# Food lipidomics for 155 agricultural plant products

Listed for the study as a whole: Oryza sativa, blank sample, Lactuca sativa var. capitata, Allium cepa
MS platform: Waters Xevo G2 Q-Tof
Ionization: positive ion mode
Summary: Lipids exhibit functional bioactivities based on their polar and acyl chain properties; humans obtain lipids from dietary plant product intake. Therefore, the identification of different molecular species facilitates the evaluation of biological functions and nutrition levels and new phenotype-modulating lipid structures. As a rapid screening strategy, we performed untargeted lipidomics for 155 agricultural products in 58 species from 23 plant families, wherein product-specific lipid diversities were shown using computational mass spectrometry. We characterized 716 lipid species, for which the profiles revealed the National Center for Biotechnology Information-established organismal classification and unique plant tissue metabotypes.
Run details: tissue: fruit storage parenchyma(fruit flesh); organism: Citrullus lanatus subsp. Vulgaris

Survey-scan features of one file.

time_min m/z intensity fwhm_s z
6.30 863.669 3.4e3 7 1
6.30 397.385 1.7e3 12 -
6.30 642.600 1.3e3 5 -
6.31 844.680 1.7e3 6 -
6.31 427.307 1.4e3 4 -
6.36 830.660 2.9e4 6 1
6.36 898.689 2.7e3 9 1
6.36 852.642 2.1e3 5 1
6.38 581.472 2.0e3 10 1
6.38 712.687 1.3e3 6 -
6.43 1056.804 1.3e3 5 1
6.44 1024.801 3.3e3 5 1
6.44 1056.782 1.1e3 4 -
6.48 847.712 1.8e3 2 -
6.49 554.442 3.0e3 22 1
6.49 647.457 2.7e3 3 1
6.50 190.959 1.2e3 9 -
6.50 753.356 1.3e3 5 -
6.51 553.438 7.8e3 24 -
6.51 846.714 3.1e3 5 -
6.51 1050.811 1.5e3 6 1
6.54 581.470 1.3e3 5 -
6.54 856.677 6.8e3 6 1
6.54 1050.824 1.5e3 2 -
6.54 147.932 1.2e3 8 -
6.54 773.267 1.2e3 2 -
6.55 169.134 1.8e3 21 -
6.55 774.276 1.2e3 4 -
6.55 772.268 1.1e3 3 -
6.60 846.682 2.3e3 4 1
6.61 846.696 1.7e3 5 -
6.62 844.677 1.1e4 6 1
6.63 866.670 1.9e3 6 -
6.64 902.778 1.5e3 4 1
6.65 860.731 9.2e3 5 1
6.65 865.683 2.4e3 4 1
6.66 872.712 1.9e3 6 1
6.66 147.933 1.2e3 12 -
6.68 1058.815 1.2e3 4 -
6.70 1026.824 1.3e3 3 -
6.72 912.707 1.2e3 5 -
6.74 872.704 1.8e3 7 -
6.77 552.432 1.3e3 2 -
6.78 190.959 1.1e3 7 -
6.79 872.719 1.3e3 2 -
6.82 1052.831 1.1e3 3 -
6.83 858.692 1.1e4 6 -
6.85 859.696 6.2e3 6 -
6.85 595.482 1.7e3 10 -
6.85 880.677 1.6e3 5 -
6.85 926.719 1.2e3 5 -
6.87 594.480 1.4e3 9 -
6.88 860.699 1.8e3 7 -
6.89 535.427 1.9e3 10 -
6.93 170.131 1.7e3 6 -
6.94 627.512 1.3e3 6 -
7.00 846.298 1.6e3 4 -
7.01 190.959 1.1e3 12 -
7.02 149.932 1.2e3 13 -
7.03 147.932 1.3e3 20 -
7.04 872.703 1.2e3 3 -
7.04 188.960 1.2e3 9 -
7.09 595.483 2.1e3 10 -
7.09 872.714 1.3e3 3 -
7.11 594.478 3.3e3 12 -
7.12 391.284 2.4e3 99 -
7.13 795.633 1.5e3 4 -
7.13 812.656 8.3e3 5 1
7.13 901.534 1.1e3 2 -
7.14 854.699 3.1e3 2 -
7.14 853.687 2.1e3 4 -
7.14 796.632 1.1e3 2 -
7.15 190.957 1.5e3 6 -
7.15 170.129 1.3e3 17 -
7.16 854.693 2.9e3 5 -
7.16 750.631 1.9e3 5 -
7.16 751.635 1.4e3 4 1
7.16 857.540 1.8e3 3 -
7.16 859.537 1.8e3 5 1
7.16 769.663 1.2e3 4 -
7.17 768.666 2.2e3 5 1
7.19 932.764 3.4e3 5 1
7.19 538.448 3.1e3 2 -
7.21 890.725 1.5e4 5 1
7.21 931.748 2.5e3 5 -
7.24 539.447 1.2e3 3 -
7.31 651.405 1.3e4 6 1
7.31 545.509 2.3e3 3 -
7.31 562.533 2.0e3 5 -
7.36 540.469 2.0e4 6 1
7.36 647.372 1.5e3 7 1
7.37 867.711 1.2e3 6 -
7.41 169.133 1.8e3 44 -
7.42 543.489 1.9e3 7 1
7.42 920.310 1.4e3 6 -
7.43 651.391 3.6e3 5 1
7.43 649.391 2.9e3 4 -
7.46 920.752 1.5e3 4 -
7.47 537.441 5.7e4 13 1
7.47 892.737 5.3e4 6 1
7.47 933.765 7.6e3 6 -
7.47 934.771 7.4e3 5 1
7.47 582.447 3.2e3 5 -
7.47 921.777 1.2e3 4 1
7.49 536.436 6.8e4 25 -
7.49 553.438 7.9e3 9 1
7.49 571.451 1.6e3 6 1
7.50 581.435 7.8e3 11 1
7.50 643.341 1.9e3 5 1
7.52 535.428 6.8e3 19 -
7.52 595.487 4.0e3 11 1
7.53 444.373 1.3e3 9 -
7.57 655.544 2.1e3 6 1
7.58 539.452 2.0e3 5 -
7.63 754.692 1.1e3 10 -
7.70 868.736 8.5e3 6 1
7.70 909.771 1.9e3 10 -
7.70 910.777 1.7e3 7 1
7.71 170.130 1.4e3 27 -
7.75 894.754 7.8e4 6 1
7.75 936.793 1.3e4 6 -
7.75 935.781 9.2e3 6 -
7.75 938.803 2.0e3 6 1
7.75 908.773 2.0e3 7 -
7.76 922.785 3.5e3 8 -
7.76 899.717 2.2e3 8 1
7.76 964.798 1.7e3 6 -
7.76 1024.867 1.2e3 6 -
7.80 937.788 2.6e3 3 -
7.80 994.330 1.4e3 6 -
7.80 996.340 1.2e3 4 -
7.84 169.135 1.3e3 12 -
7.88 857.517 3.6e3 6 1
7.89 766.646 1.5e4 5 1
7.89 855.517 3.1e3 4 1
7.92 950.780 1.3e3 4 1
7.93 768.701 1.6e3 10 1
7.98 870.750 1.6e4 5 1
7.98 911.783 2.6e3 6 1
7.99 944.820 2.0e3 6 1
8.01 794.723 1.6e3 9 1
8.01 917.699 1.5e3 7 -
8.03 896.767 7.7e4 6 1
8.03 938.807 1.4e4 6 1
8.03 937.794 9.6e3 6 -
8.03 924.802 5.0e3 6 1
8.03 1012.853 2.2e3 6 1
8.03 910.781 1.9e3 7 -
8.03 902.714 1.5e3 6 -
8.04 901.722 3.4e3 6 -
8.07 859.741 1.1e3 5 -
8.12 820.736 1.3e3 9 1
8.13 782.718 2.2e3 9 1
8.14 170.129 1.5e3 13 -
8.14 147.932 1.2e3 9 -
8.14 884.775 1.3e3 7 1
8.15 149.930 1.4e3 5 -
8.15 682.644 1.3e3 6 -
8.17 1069.355 1.2e3 2 -
8.18 170.129 2.0e3 17 -
8.18 808.739 2.5e3 7 1
8.18 952.799 2.6e3 5 -
8.20 953.804 1.6e3 5 1
8.20 170.130 1.2e3 2 -
8.22 846.755 2.5e3 6 1
8.26 913.794 3.6e3 8 -
8.27 872.769 2.4e4 7 1
8.27 914.810 6.1e3 5 1
8.33 898.785 7.5e4 7 1
8.33 919.716 1.6e3 6 1
8.33 949.784 1.3e3 5 1
8.34 940.826 1.3e4 7 1
8.34 939.811 1.1e4 8 -
8.34 926.818 4.9e3 8 1
8.34 903.745 3.9e3 7 1
8.34 1014.868 3.1e3 7 1
8.34 968.832 2.4e3 7 1
8.36 537.439 2.4e3 14 -
8.36 796.738 2.1e3 10 1
8.42 939.819 1.9e3 2 -
8.43 822.757 3.1e3 7 1
8.44 391.284 1.7e3 8 1
8.45 391.288 1.3e3 2 -
8.46 810.753 1.4e3 5 1
8.46 147.931 1.2e3 16 -
8.47 955.819 1.1e3 3 -
8.49 954.814 1.6e3 3 -
8.49 391.283 2.3e3 12 -
8.50 891.806 1.2e3 5 -
8.51 890.810 1.8e3 4 -
8.52 190.958 1.6e3 7 -
8.52 848.768 5.7e3 6 1
8.53 889.790 1.6e3 3 -
8.53 889.801 1.2e3 6 -
8.53 1144.368 1.1e3 3 -
8.54 810.751 2.6e3 9 -
8.58 874.784 1.5e4 6 1
8.58 916.827 4.3e3 4 1
8.59 915.809 2.7e3 6 -
8.61 837.765 1.2e3 9 -
8.63 900.801 4.5e4 6 1
8.63 942.842 9.6e3 7 1
8.63 928.831 3.6e3 7 1
8.63 905.756 3.1e3 5 -
8.63 1016.888 1.9e3 5 1
8.63 1017.877 1.4e3 5 -
8.63 971.847 1.1e3 7 1
8.64 836.768 1.5e3 10 -
8.64 914.818 1.4e3 7 -
8.64 1030.900 1.2e3 5 1
8.64 169.136 1.2e3 6 -
8.66 537.439 1.3e3 11 1
8.73 862.782 1.7e3 8 -
8.76 841.755 1.5e3 5 -
8.76 840.752 1.3e3 4 -
8.78 170.131 1.4e3 9 -
8.79 824.765 3.5e3 5 1
8.81 190.959 1.2e3 7 -
8.82 188.959 1.3e3 7 -
8.82 956.813 1.2e3 3 -
8.84 678.615 1.6e3 3 -
8.85 149.933 1.2e3 8 -
8.85 147.932 1.2e3 7 -
8.87 850.780 4.8e3 5 1
8.87 892.829 1.9e3 4 -
8.87 545.508 1.4e3 5 -
8.87 170.130 1.4e3 14 -
8.90 917.825 3.2e3 7 -
8.90 904.839 2.0e3 3 -
8.91 918.834 5.1e3 4 1
8.92 876.797 1.7e4 6 1
8.94 946.852 1.5e3 8 -
8.97 902.814 3.4e4 7 1
8.97 944.854 7.5e3 7 -
8.97 943.844 5.6e3 7 -
8.97 930.839 2.3e3 9 -
8.97 907.777 1.9e3 6 -
8.99 930.851 2.0e3 8 1
8.99 972.860 1.1e3 7 1
9.00 675.605 2.2e3 7 1
9.01 692.632 6.7e3 7 1
9.01 907.768 1.7e3 3 1
9.01 905.831 1.4e3 11 -
9.02 838.789 1.3e3 6 1
9.03 397.382 1.4e3 4 -
9.08 842.767 1.3e3 4 -
9.11 864.801 1.2e3 8 1
9.11 188.959 1.4e3 4 -
9.13 536.433 1.7e3 10 -
9.15 170.128 1.6e3 2 -
9.20 169.131 1.7e3 2 -
9.23 128.108 1.2e3 2 -
9.23 383.368 1.2e3 2 -
9.26 190.955 1.1e3 3 -
9.29 149.932 1.6e3 13 -
9.29 170.129 1.9e3 15 -
9.33 879.817 2.6e3 7 -
9.35 878.814 3.4e3 5 -
9.36 906.836 2.6e3 5 1
9.36 945.856 1.8e3 6 -
9.36 536.438 1.2e3 7 -
9.38 946.872 2.7e3 5 1
9.38 169.134 2.0e3 76 -
9.38 190.956 1.2e3 4 -
9.39 904.831 1.1e4 6 1
9.39 694.648 5.3e3 7 -
9.40 677.618 1.6e3 6 -
9.40 397.383 2.0e3 8 -
9.41 677.628 1.5e3 3 -
9.42 736.689 1.3e3 2 -
9.42 695.652 2.6e3 7 -
9.44 818.765 1.4e3 5 -
9.44 536.438 1.2e3 3 -
9.46 149.932 1.3e3 16 -
9.46 844.785 1.2e3 4 -
9.49 391.288 1.8e3 2 -
9.50 188.959 1.5e3 9 -
9.51 147.933 1.7e3 11 -
9.55 149.930 1.5e3 2 -
9.55 190.958 1.2e3 13 -
9.60 170.129 1.5e3 6 -
9.62 188.960 1.2e3 2 -
9.69 170.132 1.4e3 5 -
9.72 190.959 1.4e3 6 -
9.79 149.932 1.3e3 14 -
9.80 391.283 2.1e3 10 -
9.83 906.845 1.4e3 3 1
9.83 536.430 1.4e3 5 -
9.86 391.279 2.1e3 4 -
9.91 190.959 1.2e3 14 -
9.94 170.130 1.8e3 17 -
10.02 183.150 1.2e3 14 -
10.09 391.278 1.9e3 4 -
10.25 190.955 1.6e3 3 -
10.28 169.133 2.2e3 41 -
10.29 149.932 1.8e3 20 -
10.30 190.958 1.4e3 10 -
10.31 128.108 1.2e3 4 -
10.31 190.954 1.1e3 4 -
10.32 391.283 2.2e3 12 -
10.32 188.960 1.2e3 5 -
10.49 147.932 1.6e3 21 -
10.59 128.107 1.2e3 17 -
10.62 170.129 1.7e3 20 -
10.79 171.149 1.3e3 2 -
10.81 188.958 1.4e3 15 -
10.83 147.933 1.2e3 3 -
10.85 169.133 2.0e3 20 -
10.85 190.960 1.2e3 4 -
10.87 149.931 1.2e3 16 -
10.89 391.284 2.3e3 47 -
10.95 147.932 1.2e3 18 -
11.00 391.278 1.8e3 2 -
11.01 149.932 1.1e3 4 -
11.01 170.129 1.8e3 23 -
11.09 169.131 1.5e3 2 -
11.11 149.932 1.2e3 4 -
11.12 147.929 1.3e3 3 -
11.17 170.130 1.6e3 7 -
11.26 169.135 2.1e3 3 -
11.29 188.961 1.3e3 7 -
11.33 170.127 1.5e3 4 -
11.33 147.932 1.5e3 14 -
11.34 391.284 2.1e3 7 1
11.37 169.134 2.1e3 63 -
11.39 188.957 1.3e3 13 -
11.40 170.129 1.6e3 10 1
11.43 190.958 1.3e3 19 -
11.65 147.932 1.4e3 18 -
11.66 149.933 1.2e3 3 -
11.67 149.931 1.5e3 17 -
11.69 188.958 1.2e3 8 -
11.69 170.130 1.7e3 7 -
11.71 391.288 1.5e3 2 -
11.78 170.130 1.6e3 4 -
11.80 188.956 1.1e3 2 -
11.82 391.278 1.7e3 2 -
11.85 170.127 1.2e3 2 -
11.87 188.959 1.5e3 3 -
11.87 147.932 1.6e3 4 -
11.90 170.131 1.4e3 4 -
11.92 183.151 1.2e3 2 -
12.12 170.131 1.6e3 15 -
12.16 169.137 1.5e3 2 -
12.19 391.283 2.6e3 28 -
12.25 169.135 2.3e3 6 -
12.35 149.932 1.2e3 16 -
12.41 169.134 1.9e3 17 -
12.49 170.130 1.4e3 10 -
12.58 147.934 1.2e3 6 -
12.66 149.932 1.4e3 3 -
12.68 147.930 1.3e3 2 -
12.68 169.134 1.9e3 10 -
12.68 188.958 1.3e3 21 -
12.68 190.959 1.1e3 13 -
12.74 147.930 1.2e3 2 -
12.76 170.130 1.6e3 12 1
12.76 190.957 1.5e3 4 -
12.76 147.931 1.4e3 3 -
12.78 149.932 1.5e3 5 -
12.86 149.932 1.1e3 9 -
12.90 147.933 1.4e3 7 -
12.91 541.875 1.2e3 1 -
12.91 527.861 1.1e3 2 -
12.94 170.129 1.5e3 2 -
13.30 147.933 1.2e3 7 -
13.32 144.983 2.2e3 10 -
13.41 146.982 1.2e3 8 -
13.51 147.931 1.3e3 2 -
13.52 171.150 1.2e3 2 -
13.68 149.934 1.2e3 1 -
13.95 171.150 1.1e3 6 -
14.01 170.127 1.2e3 2 1
14.02 147.933 1.4e3 4 -
14.20 190.953 1.3e3 2 -
14.24 190.957 1.1e3 10 -
14.41 144.983 1.3e3 4 -
